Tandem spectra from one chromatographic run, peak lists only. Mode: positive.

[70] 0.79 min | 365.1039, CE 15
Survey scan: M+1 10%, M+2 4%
126.0530 : 66.7
188.0171 : 61.8
203.0544 : 40.6
264.8668 : 54.1
268.8494 : 38.6
278.7905 : 42.5
289.8353 : 61.8
294.8488 : 43.5
336.3272 : 73.4
365.1061 : 100.0

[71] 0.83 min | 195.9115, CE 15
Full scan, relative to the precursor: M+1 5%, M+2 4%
81.0536 : 72.9
120.9551 : 28.0
132.0682 : 28.0
132.1339 : 25.4
136.0456 : 36.5
138.9646 : 100.0
140.9591 : 67.8
155.9354 : 26.3
156.9758 : 58.5
158.9014 : 28.0

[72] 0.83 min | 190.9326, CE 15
72.9360 : 66.7
107.0510 : 34.3
109.9618 : 43.8
129.8950 : 40.3
132.8980 : 61.4
135.0464 : 66.7
135.9019 : 43.8
142.9642 : 56.2
150.9139 : 100.0
159.1173 : 42.1

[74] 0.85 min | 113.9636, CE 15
50.2615 : 22.1
52.8121 : 100.0
55.4311 : 23.2
65.3545 : 31.5
70.2845 : 24.1
73.5802 : 23.2
89.1040 : 25.9
89.6817 : 26.9
97.5770 : 50.9
110.3802 : 25.0

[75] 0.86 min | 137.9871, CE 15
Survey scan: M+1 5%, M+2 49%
67.0008 : 34.5
96.9613 : 100.0
98.9601 : 36.2
99.9558 : 24.1
99.9886 : 31.0

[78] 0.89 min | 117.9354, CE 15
65.0257 : 67.3
86.0968 : 84.7
91.0416 : 100.0
103.0558 : 50.0
115.0532 : 55.8

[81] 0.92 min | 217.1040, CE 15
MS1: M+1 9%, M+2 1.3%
112.9903 : 100.0
115.0376 : 72.2
118.9206 : 56.9
120.0556 : 50.0
120.9527 : 43.1
138.9650 : 65.3
148.9094 : 56.9
169.8147 : 45.8
193.0660 : 48.6
217.1012 : 55.5

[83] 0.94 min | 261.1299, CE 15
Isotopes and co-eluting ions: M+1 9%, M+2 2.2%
55.9348 : 5.9
72.9371 : 5.9
117.8815 : 4.6
133.9113 : 8.3
151.9212 : 5.9
191.9346 : 6.3
198.9317 : 5.1
219.8998 : 4.8
227.2064 : 5.1
261.1304 : 100.0

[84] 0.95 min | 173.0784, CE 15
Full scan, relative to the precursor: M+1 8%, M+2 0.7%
89.9394 : 26.2
109.9613 : 100.0
131.9321 : 24.6
134.9428 : 24.6

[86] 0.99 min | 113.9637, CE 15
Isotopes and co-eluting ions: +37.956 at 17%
51.9750 : 15.0
81.9283 : 52.0
82.9597 : 100.0
84.9157 : 46.9
104.0185 : 24.0
112.0595 : 23.0

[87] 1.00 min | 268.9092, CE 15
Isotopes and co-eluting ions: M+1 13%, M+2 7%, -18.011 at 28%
144.8267 : 100.0
156.8703 : 54.3
157.8893 : 70.9
164.9052 : 76.4
198.9316 : 78.2
209.9362 : 52.7
215.8721 : 63.6
226.8770 : 50.9
240.8562 : 61.8
243.0769 : 85.4

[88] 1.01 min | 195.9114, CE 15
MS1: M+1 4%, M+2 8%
72.9366 : 19.1
118.9225 : 50.0
120.9539 : 100.0
134.9395 : 29.0
136.9272 : 21.0
138.9634 : 62.1
139.9623 : 16.9
150.8280 : 29.0
156.9716 : 18.5
158.9714 : 21.8

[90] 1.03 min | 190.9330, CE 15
100.9338 : 22.4
107.0496 : 100.0
132.9022 : 38.7
140.9823 : 18.9
143.9504 : 20.4
146.0603 : 28.9
152.9099 : 19.7
156.9594 : 36.6
168.9253 : 24.6
180.0347 : 34.5

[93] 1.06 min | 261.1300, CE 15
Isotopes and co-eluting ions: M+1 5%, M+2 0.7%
84.9581 : 47.5
111.8941 : 43.0
132.9184 : 40.7
144.8973 : 39.5
151.9233 : 90.7
153.0117 : 38.4
176.9208 : 50.0
191.9381 : 39.5
192.8672 : 100.0
219.9205 : 52.3

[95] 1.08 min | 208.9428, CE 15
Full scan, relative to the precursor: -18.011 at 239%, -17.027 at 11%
122.9701 : 32.6
132.9027 : 100.0
133.9026 : 22.9
134.8996 : 17.1
138.9674 : 12.5
149.9080 : 91.9
150.9063 : 11.8
150.9118 : 20.4
167.9174 : 19.4
192.1010 : 14.3

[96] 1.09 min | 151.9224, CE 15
72.9367 : 26.9
79.0542 : 25.6
110.9744 : 21.8
113.9652 : 100.0

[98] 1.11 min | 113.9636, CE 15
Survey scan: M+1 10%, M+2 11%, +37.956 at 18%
67.9544 : 100.0
94.9368 : 89.5
98.0351 : 65.8
99.8973 : 50.0
107.0422 : 76.3
111.8590 : 84.2

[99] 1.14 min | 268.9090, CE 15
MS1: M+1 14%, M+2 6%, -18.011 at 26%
105.0681 : 50.7
124.9673 : 80.8
132.9057 : 54.8
171.8582 : 58.9
180.9191 : 74.0
182.9344 : 80.8
192.8895 : 47.9
207.8540 : 64.4
210.8809 : 56.2
234.8394 : 100.0

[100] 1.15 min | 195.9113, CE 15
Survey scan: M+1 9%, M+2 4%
116.9315 : 19.3
118.9183 : 32.8
121.0969 : 24.4
121.9496 : 42.0
138.9630 : 100.0
140.9608 : 24.4
149.1044 : 21.0
152.0572 : 21.9
173.0813 : 42.8
179.9906 : 32.8

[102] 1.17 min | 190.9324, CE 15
96.9631 : 72.7
102.9249 : 63.6
114.9072 : 52.3
132.9054 : 100.0
134.9056 : 31.8
136.0490 : 40.1
176.0645 : 54.5

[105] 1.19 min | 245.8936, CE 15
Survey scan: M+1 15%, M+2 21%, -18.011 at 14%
132.9013 : 42.1
149.9052 : 99.6
167.9203 : 34.1
168.8958 : 72.4
168.9214 : 34.0
178.9307 : 34.7
182.9348 : 68.7
192.9094 : 36.9
196.8958 : 45.0
198.9311 : 100.0

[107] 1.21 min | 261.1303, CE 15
149.9088 : 58.0
150.9152 : 37.1
151.9218 : 62.5
163.1765 : 53.3
180.8597 : 52.2
184.8850 : 47.5
209.8737 : 76.5
221.8613 : 49.9
240.8826 : 40.6
261.1317 : 100.0

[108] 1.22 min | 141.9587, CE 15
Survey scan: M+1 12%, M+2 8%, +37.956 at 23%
84.0786 : 47.6
84.9590 : 27.4
100.9593 : 100.0
126.0456 : 45.1

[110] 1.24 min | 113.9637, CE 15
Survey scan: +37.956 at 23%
52.9352 : 82.7
64.8825 : 100.0
69.0560 : 18.7
104.0301 : 24.0

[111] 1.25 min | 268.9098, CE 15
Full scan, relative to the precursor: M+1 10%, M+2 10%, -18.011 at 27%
132.9019 : 54.8
164.9275 : 60.6
181.9193 : 48.5
182.9318 : 100.0
186.8768 : 48.5
192.8607 : 56.3
192.8687 : 52.2
198.9341 : 47.0
200.9268 : 47.0
228.8928 : 57.6

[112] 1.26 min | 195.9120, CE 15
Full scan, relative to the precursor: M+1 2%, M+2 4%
98.9622 : 46.7
104.9584 : 84.4
105.9593 : 48.8
118.9233 : 60.0
120.9541 : 53.3
134.1321 : 44.4
138.9625 : 73.3
140.9612 : 51.1
150.9616 : 100.0
171.9228 : 48.9

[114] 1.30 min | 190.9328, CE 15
81.0437 : 33.3
93.8731 : 53.3
131.0847 : 23.3
131.9590 : 71.7
132.9014 : 36.7
133.9089 : 61.7
134.8903 : 23.3
134.9449 : 100.0

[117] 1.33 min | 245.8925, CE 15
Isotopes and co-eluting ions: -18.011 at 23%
121.1036 : 30.6
125.0638 : 20.2
132.9039 : 49.0
147.8970 : 22.3
149.9053 : 100.0
150.9152 : 34.2
167.9156 : 41.0
180.9225 : 29.0
182.9376 : 23.9
236.0034 : 26.4

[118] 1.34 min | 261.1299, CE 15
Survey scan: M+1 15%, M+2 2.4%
91.0528 : 42.4
131.0484 : 48.9
132.9065 : 85.9
133.9110 : 100.0
148.9099 : 85.9
150.9184 : 56.6
151.9201 : 71.1
180.8344 : 70.7
200.8994 : 83.7
224.1430 : 42.4

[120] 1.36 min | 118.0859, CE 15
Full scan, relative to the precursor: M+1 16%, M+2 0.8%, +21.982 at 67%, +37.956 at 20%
73.6458 : 40.0
78.9382 : 100.0
100.6354 : 43.9

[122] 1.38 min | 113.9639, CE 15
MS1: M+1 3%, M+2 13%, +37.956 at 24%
60.9150 : 42.4
64.9467 : 100.0
74.9400 : 48.5
99.1130 : 75.8

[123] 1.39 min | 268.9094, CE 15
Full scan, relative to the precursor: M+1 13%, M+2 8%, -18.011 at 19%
62.8966 : 52.7
132.1520 : 60.2
166.9300 : 38.7
167.9201 : 52.7
171.9045 : 40.9
174.9016 : 100.0
211.8780 : 46.2
212.8691 : 47.3
229.7435 : 45.2
233.8589 : 35.5

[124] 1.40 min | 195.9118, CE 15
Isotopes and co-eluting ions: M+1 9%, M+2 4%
96.9621 : 32.2
109.9812 : 15.5
120.9509 : 58.8
122.9485 : 45.0
123.8931 : 17.4
136.9299 : 22.4
138.9643 : 100.0
156.8940 : 20.6
156.9742 : 63.7
171.0544 : 52.0

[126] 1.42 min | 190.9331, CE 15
108.0530 : 80.4
126.9733 : 30.3
130.9082 : 37.5
132.9032 : 100.0

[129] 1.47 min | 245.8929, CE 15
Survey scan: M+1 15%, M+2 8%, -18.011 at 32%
120.9543 : 26.2
132.9046 : 61.7
147.9033 : 21.4
147.9135 : 27.8
149.9083 : 100.0
152.1641 : 20.8
167.9149 : 28.1
182.9335 : 52.5
189.0689 : 20.7
198.9332 : 25.0

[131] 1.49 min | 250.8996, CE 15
97.9675 : 33.6
132.9033 : 88.2
133.9035 : 32.3
133.9133 : 75.8
149.9044 : 68.9
149.9093 : 44.5
150.9145 : 100.0
151.9130 : 42.0
151.9210 : 87.1
230.8290 : 48.0

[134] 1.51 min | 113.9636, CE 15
62.0744 : 91.0
81.9414 : 80.8
90.0814 : 84.6
98.8717 : 100.0

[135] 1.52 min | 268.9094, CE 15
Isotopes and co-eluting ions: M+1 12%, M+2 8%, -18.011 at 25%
112.8974 : 21.2
112.9532 : 25.2
151.9010 : 27.7
177.9417 : 23.9
182.9366 : 53.6
201.9417 : 24.5
210.8837 : 100.0
212.8707 : 40.6
228.8928 : 36.1
242.0025 : 29.0

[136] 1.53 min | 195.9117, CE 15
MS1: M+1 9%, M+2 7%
86.0961 : 29.7
108.9635 : 36.4
114.0919 : 40.9
114.9347 : 53.0
116.9598 : 34.8
118.9182 : 51.2
120.9534 : 83.3
138.0672 : 60.6
138.9488 : 39.4
138.9654 : 100.0

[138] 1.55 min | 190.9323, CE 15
74.9532 : 42.3
93.0343 : 37.5
106.9516 : 24.9
107.0466 : 37.4
119.0492 : 55.0
132.9038 : 58.7
172.8699 : 100.0
174.8536 : 32.5
178.0781 : 25.0
188.8525 : 27.5

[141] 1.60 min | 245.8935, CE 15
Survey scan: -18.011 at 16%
130.9069 : 68.9
132.9036 : 100.0
136.1505 : 40.5
149.9065 : 93.9
167.9182 : 56.9
175.0433 : 39.6
182.9354 : 63.8
183.9174 : 54.3
183.9306 : 37.9
198.9304 : 98.9

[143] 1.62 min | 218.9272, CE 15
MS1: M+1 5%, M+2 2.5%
70.9580 : 67.5
115.0578 : 82.5
119.9739 : 70.0
132.9038 : 90.0
133.9153 : 90.0
134.8890 : 90.0
136.9286 : 70.0
144.0795 : 62.5
181.9194 : 65.0
191.0811 : 100.0

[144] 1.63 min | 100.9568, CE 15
67.4347 : 100.0

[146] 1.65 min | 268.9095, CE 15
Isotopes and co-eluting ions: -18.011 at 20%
93.0692 : 44.3
112.1496 : 56.7
120.9984 : 45.4
138.9651 : 44.3
148.9013 : 45.4
210.8846 : 76.3
211.8850 : 43.3
229.2905 : 48.5
246.0120 : 100.0
258.7935 : 59.8

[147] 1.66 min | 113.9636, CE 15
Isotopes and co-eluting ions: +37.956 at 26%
83.2354 : 100.0

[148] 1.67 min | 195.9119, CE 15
118.9228 : 15.5
120.9535 : 100.0
124.8974 : 18.6
138.9500 : 16.1
138.9606 : 36.2
138.9651 : 23.7
140.9647 : 16.3
151.0831 : 19.4
156.9579 : 14.0
174.9844 : 14.7

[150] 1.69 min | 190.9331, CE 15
60.9858 : 86.0
128.9030 : 55.5
132.9011 : 75.2
135.0389 : 52.3
135.0451 : 100.0
164.0150 : 52.0
168.9181 : 38.1
168.9239 : 37.2
172.0368 : 69.9
173.0769 : 52.0

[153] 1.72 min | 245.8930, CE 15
89.9385 : 21.8
130.9083 : 21.8
132.9059 : 25.6
149.9067 : 100.0
166.8739 : 21.8
167.9168 : 37.8
182.9388 : 27.6
185.9305 : 30.1
189.1053 : 32.7
191.7861 : 30.8

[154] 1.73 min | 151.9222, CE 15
72.9385 : 100.0
113.9604 : 56.1
148.8510 : 21.2

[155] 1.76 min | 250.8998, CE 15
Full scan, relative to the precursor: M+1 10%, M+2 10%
55.9354 : 44.9
130.9086 : 25.1
132.9028 : 81.5
133.9095 : 56.6
149.9054 : 100.0
150.9161 : 41.2
151.9197 : 28.6
151.9257 : 85.7
166.9298 : 35.8
167.9179 : 97.0

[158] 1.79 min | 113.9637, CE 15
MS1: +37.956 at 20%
68.9077 : 100.0
73.0355 : 50.0
77.0521 : 40.5
99.9895 : 61.9
109.8573 : 54.8

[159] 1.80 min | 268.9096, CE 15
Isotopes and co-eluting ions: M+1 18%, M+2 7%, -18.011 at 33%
131.0074 : 60.7
153.1044 : 46.1
157.8947 : 54.0
172.8691 : 44.9
182.9360 : 60.7
192.8678 : 55.1
202.8576 : 100.0
210.8796 : 80.9
214.8862 : 50.6
226.9225 : 43.8

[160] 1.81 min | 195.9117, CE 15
57.9124 : 27.1
96.9619 : 19.4
120.9535 : 100.0
121.0290 : 18.6
138.9495 : 15.5
140.9577 : 20.1
156.9716 : 19.4
171.1963 : 18.6
174.9855 : 19.4
178.9296 : 18.6

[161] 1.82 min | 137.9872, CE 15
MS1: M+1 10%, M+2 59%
96.9617 : 100.0
98.9627 : 47.2
100.9569 : 27.5

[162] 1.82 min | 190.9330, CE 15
106.9538 : 18.6
107.0505 : 100.0
114.9572 : 19.3
116.9695 : 18.6
130.9203 : 14.8
135.0286 : 11.6
135.0444 : 84.8
152.9739 : 9.6
188.0918 : 14.8

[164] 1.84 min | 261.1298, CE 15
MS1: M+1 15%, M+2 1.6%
77.9630 : 23.9
133.9091 : 29.7
137.0551 : 50.0
148.9096 : 30.2
151.8827 : 21.6
162.9234 : 29.3
171.8207 : 21.2
198.9315 : 18.5
209.8771 : 18.9
261.1266 : 100.0

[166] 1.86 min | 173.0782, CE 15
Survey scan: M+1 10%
76.0185 : 63.0
89.9395 : 100.0
114.9374 : 35.6
135.1454 : 32.4
144.0777 : 19.4
144.0811 : 56.9

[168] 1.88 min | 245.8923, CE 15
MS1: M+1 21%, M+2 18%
86.9533 : 35.0
132.9065 : 26.0
137.8840 : 27.5
149.9079 : 100.0
150.9162 : 32.9
167.9179 : 63.0
168.9243 : 32.8
175.1098 : 24.9
194.9285 : 31.2
196.0639 : 23.8

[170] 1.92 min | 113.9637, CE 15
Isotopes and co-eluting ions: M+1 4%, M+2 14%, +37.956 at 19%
51.0126 : 35.6
72.9385 : 35.6
80.1004 : 34.5
80.8686 : 58.2
83.9778 : 40.0
88.0548 : 89.1
88.1169 : 70.9
97.9182 : 80.0
102.8591 : 100.0
112.1185 : 38.2

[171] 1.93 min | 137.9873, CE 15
63.0559 : 28.6
96.9612 : 100.0
112.7245 : 64.3
117.4924 : 23.6
129.9509 : 25.7

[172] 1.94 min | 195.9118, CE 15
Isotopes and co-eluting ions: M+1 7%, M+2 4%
72.9366 : 100.0
115.9601 : 93.5
116.9292 : 55.4
116.9682 : 55.4
120.9548 : 55.1
121.9497 : 57.9
136.9336 : 83.1
138.9644 : 86.6
156.9764 : 83.1
158.9644 : 48.5

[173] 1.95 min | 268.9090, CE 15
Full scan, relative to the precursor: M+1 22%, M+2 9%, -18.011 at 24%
128.8955 : 60.7
132.9057 : 84.5
148.9236 : 91.5
193.0624 : 59.3
198.8869 : 79.6
198.9294 : 76.3
208.8658 : 76.3
216.9370 : 61.0
237.8299 : 66.1
255.0458 : 100.0

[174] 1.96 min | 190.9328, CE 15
71.9225 : 13.5
104.9583 : 25.0
107.0469 : 18.1
107.0501 : 48.1
107.0779 : 27.1
116.9316 : 23.7
135.0436 : 100.0
136.0498 : 30.4
165.0682 : 41.9
175.9205 : 14.2

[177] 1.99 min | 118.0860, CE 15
72.0955 : 33.0
81.8426 : 100.0

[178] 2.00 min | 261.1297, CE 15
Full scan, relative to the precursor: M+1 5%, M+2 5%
118.0522 : 53.2
131.9154 : 45.2
133.9129 : 89.6
143.8980 : 66.1
151.9196 : 48.4
168.9283 : 100.0
174.9362 : 45.2
181.9367 : 48.4
184.9056 : 77.4
209.8748 : 58.1

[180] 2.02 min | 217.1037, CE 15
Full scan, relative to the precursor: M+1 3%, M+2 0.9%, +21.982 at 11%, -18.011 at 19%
72.9348 : 5.6
123.1158 : 8.4
128.0636 : 24.4
135.1160 : 17.7
136.9307 : 29.7
141.9310 : 16.8
162.0781 : 7.6
169.0179 : 8.4
187.0632 : 10.4
217.1045 : 100.0

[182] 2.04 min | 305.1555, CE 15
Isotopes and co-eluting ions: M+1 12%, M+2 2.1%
156.8890 : 0.8
159.8391 : 0.8
173.8914 : 0.7
207.8815 : 0.7
209.8732 : 2.6
218.9057 : 0.7
227.8812 : 1.0
258.9467 : 0.8
289.2837 : 0.7
305.1554 : 100.0

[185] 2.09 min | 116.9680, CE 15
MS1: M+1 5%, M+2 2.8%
87.2932 : 100.0
92.0459 : 92.8

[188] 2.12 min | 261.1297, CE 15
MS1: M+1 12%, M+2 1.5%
72.9098 : 2.7
102.9085 : 2.4
130.9088 : 2.5
132.9037 : 4.1
133.9118 : 4.8
150.9864 : 3.4
169.8850 : 3.1
202.8592 : 2.7
250.8431 : 2.7
261.1302 : 100.0

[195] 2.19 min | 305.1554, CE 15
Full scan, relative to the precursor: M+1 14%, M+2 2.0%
209.8732 : 1.0
305.1557 : 100.0

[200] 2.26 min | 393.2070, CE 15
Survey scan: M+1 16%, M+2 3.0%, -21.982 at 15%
393.2068 : 100.0

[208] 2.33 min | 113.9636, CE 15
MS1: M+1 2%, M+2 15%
91.5151 : 100.0
113.9640 : 100.0

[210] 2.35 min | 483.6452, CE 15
145.0537 : 61.7
202.1061 : 60.7
216.1192 : 100.0
271.2855 : 61.7
285.1801 : 48.6
285.2467 : 50.5
318.3527 : 56.1
345.8192 : 47.7
358.7697 : 76.6
397.9352 : 88.8

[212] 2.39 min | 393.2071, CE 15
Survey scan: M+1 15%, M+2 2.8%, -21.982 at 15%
109.9347 : 1.0
111.9564 : 0.6
265.8598 : 0.7
393.2068 : 100.0

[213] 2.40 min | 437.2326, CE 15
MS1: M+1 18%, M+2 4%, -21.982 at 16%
437.2322 : 100.0

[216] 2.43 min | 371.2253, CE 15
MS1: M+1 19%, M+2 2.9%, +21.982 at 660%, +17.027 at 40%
123.1151 : 62.9
215.8156 : 53.2
226.9813 : 100.0
240.8724 : 59.7
248.8238 : 53.2
276.8537 : 69.3
289.2835 : 79.1
294.8342 : 95.2
296.0239 : 64.5
333.8184 : 53.2

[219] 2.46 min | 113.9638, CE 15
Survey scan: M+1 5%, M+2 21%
114.1435 : 100.0

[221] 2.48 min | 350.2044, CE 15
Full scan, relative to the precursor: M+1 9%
102.0907 : 63.8
145.0490 : 63.5
145.0543 : 77.1
165.0488 : 68.1
220.8470 : 61.5
249.8809 : 65.9
265.8294 : 59.6
292.8560 : 59.6
293.8062 : 72.3
301.2096 : 100.0

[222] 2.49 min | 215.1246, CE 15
55.9340 : 95.2
56.9600 : 34.8
96.9605 : 100.0
134.9398 : 38.5
136.9348 : 45.8
155.8648 : 47.7
180.9005 : 41.0
199.1037 : 43.4
213.1065 : 34.9
215.1265 : 39.6

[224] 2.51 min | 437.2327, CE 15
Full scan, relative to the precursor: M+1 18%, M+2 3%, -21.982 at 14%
437.2328 : 100.0

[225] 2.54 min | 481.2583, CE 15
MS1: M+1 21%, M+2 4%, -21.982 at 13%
481.2587 : 100.0

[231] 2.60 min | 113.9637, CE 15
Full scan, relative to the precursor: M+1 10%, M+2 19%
64.0138 : 48.6
77.1356 : 48.6
80.9532 : 100.0

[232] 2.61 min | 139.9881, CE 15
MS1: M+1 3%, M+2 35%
98.9599 : 23.4
102.0129 : 100.0
102.0558 : 31.2

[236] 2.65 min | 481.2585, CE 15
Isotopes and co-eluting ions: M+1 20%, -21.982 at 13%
481.2582 : 100.0
481.3018 : 0.6

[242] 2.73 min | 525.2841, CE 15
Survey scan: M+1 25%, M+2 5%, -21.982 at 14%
525.2841 : 100.0

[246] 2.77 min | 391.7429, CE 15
81.0673 : 22.0
99.0424 : 24.1
123.1154 : 35.0
145.0488 : 32.4
149.0216 : 27.4
158.8748 : 31.8
201.9803 : 27.4
202.1063 : 100.0
203.1100 : 21.4
216.1244 : 39.2

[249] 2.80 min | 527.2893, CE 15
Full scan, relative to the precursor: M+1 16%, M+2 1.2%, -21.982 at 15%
481.5657 : 1.7
527.2888 : 100.0

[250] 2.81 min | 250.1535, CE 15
132.9046 : 79.5
133.9061 : 12.9
149.9059 : 100.0
150.9072 : 31.3
150.9157 : 19.5
167.9158 : 36.8
169.9042 : 11.8
185.9276 : 20.2
190.9325 : 12.3
190.9394 : 11.6

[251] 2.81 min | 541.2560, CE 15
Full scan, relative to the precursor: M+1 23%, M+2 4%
145.0148 : 11.9
223.9367 : 14.0
233.0667 : 14.0
268.1965 : 21.0
407.1956 : 15.0
416.7301 : 24.5
482.2555 : 13.1
484.6991 : 17.1
526.1024 : 12.6
541.2620 : 100.0

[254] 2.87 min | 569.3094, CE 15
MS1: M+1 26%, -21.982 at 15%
569.3098 : 100.0

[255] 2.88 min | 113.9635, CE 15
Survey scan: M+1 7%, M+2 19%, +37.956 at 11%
63.6779 : 50.0
98.6858 : 100.0

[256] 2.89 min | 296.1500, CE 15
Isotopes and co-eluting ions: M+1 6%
54.0230 : 41.8
54.0508 : 24.3
140.9172 : 100.0
151.9013 : 29.1
153.9027 : 26.7
155.8658 : 29.7
180.8683 : 42.5
225.8140 : 24.9
259.9610 : 33.3
292.8040 : 24.3

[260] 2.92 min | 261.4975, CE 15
122.9839 : 28.1
133.9110 : 75.6
137.0824 : 36.9
138.9117 : 26.9
150.9162 : 60.0
151.9222 : 100.0
179.8963 : 29.4
185.7972 : 31.2
229.0943 : 28.1
252.0301 : 37.5

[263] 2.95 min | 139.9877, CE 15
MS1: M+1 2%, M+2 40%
98.9626 : 100.0
127.8184 : 13.6

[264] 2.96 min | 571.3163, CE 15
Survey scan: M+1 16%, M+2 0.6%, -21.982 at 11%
524.4122 : 1.2
539.4124 : 1.7
571.3165 : 100.0

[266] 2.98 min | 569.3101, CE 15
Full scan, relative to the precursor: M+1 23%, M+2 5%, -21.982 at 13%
569.3096 : 100.0

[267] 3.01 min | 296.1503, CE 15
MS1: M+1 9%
112.1086 : 81.2
141.9211 : 49.3
153.0671 : 100.0
159.1201 : 97.1
171.8541 : 53.5
194.9066 : 52.2
198.9280 : 43.5
208.9407 : 49.3
212.8830 : 76.8
249.9917 : 44.9

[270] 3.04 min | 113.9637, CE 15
89.0369 : 53.2
105.2675 : 100.0

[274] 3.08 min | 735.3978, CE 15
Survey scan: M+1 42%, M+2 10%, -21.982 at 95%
84.0809 : 11.5
123.1159 : 3.3
166.1574 : 8.3
216.1191 : 2.7
298.2000 : 43.0
299.1938 : 2.3
299.2044 : 6.6
581.3759 : 34.2
582.3788 : 11.3
735.3986 : 100.0

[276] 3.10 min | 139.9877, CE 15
98.9588 : 44.0
98.9629 : 100.0
100.9560 : 87.4

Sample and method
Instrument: Waters SYNAPT G2-S
